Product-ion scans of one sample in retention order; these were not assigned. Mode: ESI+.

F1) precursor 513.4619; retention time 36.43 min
261.2187 26
371.3389 33
402.3016 229
426.7297 30
428.3318 27
429.2564 59
437.3109 32
450.8230 28
453.1695 34
455.1416 88
458.4069 999
469.3401 28
470.3560 38
495.4802 240
496.4890 103
497.4249 39
504.8324 72
505.5873 30

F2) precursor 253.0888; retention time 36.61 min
59.0619 84
95.0935 63
128.8633 125
165.0236 96
169.1034 75
175.0035 54
177.0707 58
192.9784 311
194.9519 209
197.1093 55
207.1192 115
210.2072 59
211.0127 678
211.9534 55
217.1645 122
218.0787 81
235.1549 999
236.1737 179

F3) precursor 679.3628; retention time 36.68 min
184.0052 112
265.3079 91
291.1756 99
479.4286 83
493.4711 100
499.2485 109
507.3408 85
538.5266 108
577.9186 103
594.4715 142
606.6207 101
607.7256 117
617.2381 130
619.4483 158
634.7405 206
660.9139 133
661.5625 454
662.5632 999

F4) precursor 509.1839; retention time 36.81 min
223.0602 116
279.1266 84
397.1314 43
453.1999 999

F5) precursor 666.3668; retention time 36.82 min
215.1432 27
223.0519 37
271.2057 67
279.1143 80
335.1771 92
433.1539 56
453.1232 74
509.1852 392
565.2480 130
621.3097 999

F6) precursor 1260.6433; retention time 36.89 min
527.6113 203
779.1232 109
950.6346 999
977.1235 90
1064.7275 44
1166.1718 97
1173.7321 137
1175.6974 200
1242.1694 83
1260.6442 346

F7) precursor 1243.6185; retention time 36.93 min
279.9980 22
431.2691 24
433.2515 32
510.2023 27
565.4386 30
601.6976 21
621.3724 662
622.4517 999
623.4917 599
705.2482 24
758.6682 21
890.5400 35
1155.6360 40
1158.8151 24

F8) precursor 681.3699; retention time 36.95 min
183.9607 138
599.1365 23
621.3463 999
622.4033 255
663.6171 51
664.5145 32
673.6051 32

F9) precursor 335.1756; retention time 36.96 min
159.1236 27
204.9857 29
213.0934 44
215.0770 61
223.0243 228
243.1473 424
253.1586 26
255.2349 26
271.1861 288
277.1596 108
279.0997 999
281.1146 79
283.2006 25
295.1232 21
305.2118 29
317.2128 93

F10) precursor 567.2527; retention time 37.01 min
271.2281 35
272.2121 37
273.2556 46
335.2084 37
336.1711 71
337.1941 78
454.1398 22
455.1727 43
509.3179 22
510.2634 275
511.2385 999

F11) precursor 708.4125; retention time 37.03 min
184.0220 480
185.0733 98
364.2655 77
498.5186 37
567.6055 41
610.6699 49
621.4114 999
622.6205 64
623.7599 56
625.1585 62
647.9794 86
650.3347 33
652.1747 32
655.6694 40
673.7377 79
689.9542 40
690.7045 163
691.6111 132

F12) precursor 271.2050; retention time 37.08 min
121.0362 42
159.0128 398
173.1228 27
213.1354 27
215.1203 999
216.0370 21
253.1426 59

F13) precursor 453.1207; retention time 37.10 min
222.9791 262
241.0066 30
279.0825 75
397.0501 999
453.1145 516

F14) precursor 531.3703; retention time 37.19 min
265.1197 82
296.2105 92
385.3473 93
399.4184 75
409.2672 58
419.1054 57
458.4413 76
459.3219 192
470.1695 67
472.7144 177
474.4353 92
475.5139 317
480.2973 61
487.5285 125
488.4016 109
495.7163 193
513.5099 999
514.4323 151

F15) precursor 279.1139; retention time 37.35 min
159.0704 45
187.0677 77
192.9527 48
197.1042 33
204.9713 223
215.1170 335
221.0959 29
223.0056 999
225.0529 30
261.1406 59

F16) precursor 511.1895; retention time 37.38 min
223.0001 81
223.9667 79
224.9606 31
279.0528 29
280.0597 57
281.0862 41
398.0609 34
399.0592 42
453.1823 87
454.1438 521
455.1234 999
511.1968 405

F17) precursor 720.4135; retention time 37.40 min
183.9717 233
364.3356 36
621.3777 999
622.4434 23
660.3513 29
661.4001 23
702.5879 37
703.4800 28

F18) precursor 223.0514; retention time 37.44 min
109.0944 33
123.0893 21
141.0595 129
143.0856 91
145.0243 25
157.0589 67
159.0033 320
160.1076 22
165.1309 44
167.0962 26
169.0547 22
177.0476 35
183.0729 137
187.1429 30
195.0864 94
205.0161 999
206.7889 57

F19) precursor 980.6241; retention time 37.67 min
373.2296 134
538.5875 102
553.6680 169
577.6799 999
612.2028 99
624.4178 106
643.3867 997
644.2837 174
651.3043 121
676.6154 151
859.6050 93
870.7784 175
895.8176 263
919.4764 124
936.6661 155
944.6495 134
963.3509 587
972.1804 305

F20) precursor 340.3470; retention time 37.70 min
227.2501 27
228.1888 21
241.2558 24
242.1954 25
256.3240 32
270.2835 21
284.3538 36
303.3126 23
304.3370 26
305.2879 442
322.3823 58
323.3279 999

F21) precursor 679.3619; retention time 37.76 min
177.0197 153
183.9703 212
318.2969 105
388.1910 96
435.5193 101
594.4044 108
595.3032 180
603.6959 117
605.6289 169
607.7957 186
619.4236 104
623.2867 228
637.5147 121
648.3495 112
661.5272 999
662.5541 508
667.6693 134
670.6850 90

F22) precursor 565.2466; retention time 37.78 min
215.1091 40
241.1557 48
271.2330 91
279.1291 49
335.1742 171
424.4211 34
453.1481 52
509.2550 999
547.5066 98

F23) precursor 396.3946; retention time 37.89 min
128.9538 145
137.9034 61
151.9118 51
159.0803 146
223.0516 999
238.1610 47
241.0631 135
284.3309 86
350.3065 70

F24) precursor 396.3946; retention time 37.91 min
123.1441 159
151.0807 104
192.1721 105
223.0629 623
280.2410 127
284.2933 182
311.1052 120
323.1644 108
324.3587 292
336.2757 160
337.2475 185
340.2998 112
352.3489 138
354.3687 113
355.1098 103
367.1688 159
378.4339 999
379.4080 667

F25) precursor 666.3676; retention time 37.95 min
147.1167 49
193.0413 22
215.1428 73
223.0517 192
239.0482 20
241.0622 27
244.9965 29
271.2050 91
279.1139 229
297.1245 29
335.1759 85
377.0901 47
397.0581 26
433.1535 287
453.1223 239
509.1847 511
565.2454 52
621.3089 999

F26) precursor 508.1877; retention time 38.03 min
223.0840 21
237.0832 296
311.2038 39
453.1814 124
459.1731 999
490.4781 68
491.4944 54

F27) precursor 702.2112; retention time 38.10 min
223.0018 290
297.1179 221
355.1301 227
364.3307 553
371.1288 903
428.2884 215
429.1866 498
445.1933 934
484.2854 342
519.1452 300
644.1512 330
651.1292 160
658.6373 183
667.0217 999
672.9377 144
683.9778 312
684.7338 470
685.6140 711

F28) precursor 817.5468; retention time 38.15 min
120.9661 37
163.1116 186
184.0724 131
219.1740 999
313.2735 36
337.2742 31
385.2722 26
407.2563 33
433.2324 59
457.2272 36
505.2311 126
612.0740 24
753.2758 21

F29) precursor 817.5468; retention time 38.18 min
219.0906 65
433.2786 34
457.3027 48
481.3771 42
505.2729 114
576.3735 612
630.9133 28
632.3077 999
688.3972 229
799.6660 46
800.7056 25

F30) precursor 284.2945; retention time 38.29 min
113.1332 29
143.0647 26
157.1171 25
164.1560 28
179.1692 27
182.1169 25
186.1269 27
199.1097 28
200.1024 25
228.1901 47
242.1757 25
247.3108 93
248.1887 26
249.2011 473
250.2018 36
256.1321 39
266.1968 154
267.2144 999

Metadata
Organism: Homo sapiens
Instrument: LTQ Orbitrap Velos
Treatment: MERS-CoV delta4b mutant infection
Material: Calu-3 2B4 cells
Method: lipidomics, positive mode
Time: 3 hours
Data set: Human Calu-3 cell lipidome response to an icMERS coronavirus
